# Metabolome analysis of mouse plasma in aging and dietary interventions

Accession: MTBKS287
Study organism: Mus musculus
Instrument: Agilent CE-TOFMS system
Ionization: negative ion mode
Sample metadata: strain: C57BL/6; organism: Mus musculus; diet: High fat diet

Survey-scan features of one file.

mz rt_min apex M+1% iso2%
58.651 11.26 4.1e3 - -
106.025 11.26 1.9e3 - -
78.959 11.27 1.2e4 - -
129.966 11.27 2.7e3 - -
61.445 11.27 1.8e3 - -
60.116 11.28 9.7e3 - -
60.166 11.28 7.1e3 - -
58.972 11.28 4.4e3 - -
92.436 11.29 2.3e3 - -
92.133 11.30 1.1e4 - -
120.242 11.30 5.9e3 - -
92.162 11.30 5.9e3 - -
152.064 11.30 2.0e3 - -
61.939 11.30 1.4e3 - -
60.093 11.31 1.1e4 - -
92.191 11.31 4.7e3 - -
131.036 11.31 3.0e3 - -
118.375 11.31 2.0e3 - -
118.927 11.31 1.7e3 - -
89.021 11.31 1.4e3 - -
59.850 11.32 9.2e3 - -
119.988 11.32 6.3e3 - -
92.314 11.32 3.2e3 - -
60.917 11.35 2.9e3 - -
61.108 11.35 2.7e3 - -
60.419 11.37 4.6e3 - -
61.290 11.37 2.1e3 - -
120.485 11.38 4.1e3 - -
118.186 11.38 2.0e3 - -
92.218 11.39 4.4e3 - -
120.869 11.39 2.7e3 - -
194.984 11.39 2.3e3 - -
58.633 11.40 4.0e3 - -
61.090 11.40 3.1e3 - -
77.023 11.40 1.5e3 - -
120.676 11.41 3.3e3 - -
61.746 11.41 1.6e3 - -
61.181 11.42 2.5e3 - -
121.406 11.42 2.0e3 - -
118.147 11.42 1.9e3 - -
58.946 11.43 4.7e3 - -
118.495 11.45 1.9e3 - -
118.748 11.45 1.7e3 - -
150.048 11.45 1.7e3 - -
61.719 11.45 1.5e3 - -
120.173 11.46 7.6e3 - -
120.990 11.46 2.6e3 - -
118.451 11.46 1.9e3 - -
94.991 11.46 1.9e3 - -
118.274 11.48 2.2e3 - -
118.780 11.48 1.7e3 - -
60.455 11.51 4.3e3 - -
124.035 11.51 2.5e3 - -
152.064 11.51 1.9e3 - -
121.727 11.51 1.5e3 - -
60.121 11.52 8.9e3 - -
92.133 11.53 1.0e4 - -
120.907 11.53 2.5e3 - -
121.374 11.53 2.1e3 - -
61.445 11.53 1.9e3 - -
121.143 11.56 2.8e3 - -
123.989 11.56 2.0e3 - -
118.337 11.56 1.9e3 - -
118.527 11.56 1.9e3 - -
118.413 11.56 1.8e3 - -
58.572 11.57 3.4e3 - -
121.496 11.57 1.7e3 - -
118.691 11.57 1.6e3 - -
62.031 11.58 2.5e3 - -
58.820 11.59 4.2e3 - -
92.313 11.59 3.3e3 - -
180.087 11.59 1.6e3 - -
123.993 11.60 2.0e3 - -
152.060 11.61 1.8e3 - -
118.927 11.61 1.8e3 - -
150.048 11.61 1.6e3 - -
119.988 11.63 6.1e3 - -
58.954 11.65 4.7e3 - -
60.709 11.66 3.0e3 - -
96.969 11.66 1.9e3 - -
61.683 11.66 1.6e3 - -
60.116 11.67 8.9e3 - -
92.369 11.67 2.8e3 - -
123.990 11.67 1.7e3 - -
58.852 11.68 4.1e3 - -
121.349 11.68 1.9e3 - -
118.666 11.68 1.7e3 - -
60.184 11.69 6.8e3 - -
119.962 11.69 6.3e3 - -
120.862 11.69 2.8e3 - -
61.856 11.69 1.5e3 - -
92.247 11.70 3.7e3 - -
682.021 11.70 2.3e3 - -
124.036 11.70 2.3e3 - -
194.988 11.70 1.9e3 - -
58.740 11.71 4.3e3 - -
92.269 11.71 3.3e3 - -
91.039 11.71 2.2e3 - -
77.023 11.72 2.0e3 - -
62.277 11.72 1.4e3 - -
